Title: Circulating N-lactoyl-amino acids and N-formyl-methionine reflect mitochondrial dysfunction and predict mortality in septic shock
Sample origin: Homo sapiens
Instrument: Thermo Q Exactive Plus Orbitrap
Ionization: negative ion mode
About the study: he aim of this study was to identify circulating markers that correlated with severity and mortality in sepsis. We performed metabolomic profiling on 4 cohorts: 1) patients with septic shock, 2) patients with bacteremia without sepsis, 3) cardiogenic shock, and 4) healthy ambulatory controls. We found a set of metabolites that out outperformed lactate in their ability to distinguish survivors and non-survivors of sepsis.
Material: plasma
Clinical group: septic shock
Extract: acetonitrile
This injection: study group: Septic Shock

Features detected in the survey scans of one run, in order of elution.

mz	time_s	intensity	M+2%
110.036	314	1.2e5	-
141.031	314	9.7e4	-
113.036	314	8.5e4	-
116.929	315	1.3e6	-
411.127	315	1.3e6	-
256.991	315	9.3e5	-
287.088	315	8.3e5	-
286.025	315	7.0e5	-
256.094	315	7.0e5	-
756.179	315	6.3e5	-
207.956	315	4.9e5	-
168.981	315	4.7e5	-
230.103	315	4.4e5	-
353.105	315	4.2e5	-
306.549	315	3.0e5	-
117.929	315	2.2e5	-
106.059	315	1.4e5	-
218.067	315	1.4e5	-
346.079	315	1.4e5	-
212.093	315	1.1e5	-
184.036	315	1.1e5	-
250.027	315	1.1e5	-
245.043	316	1.2e6	-
187.098	316	7.7e5	-
124.015	316	7.6e5	-
96.021	316	5.2e5	-
200.986	316	5.0e5	-
278.981	316	4.6e5	-
96.960	316	4.1e5	-
145.014	316	3.7e5	-
225.088	316	3.4e5	-
373.114	316	3.0e5	-
413.106	316	2.9e5	-
328.053	316	2.6e5	-
181.001	316	2.3e5	-
372.043	316	1.9e5	-
191.020	316	1.6e5	-
264.055	316	1.3e5	-
285.134	316	1.2e5	-
95.025	316	1.2e5	-
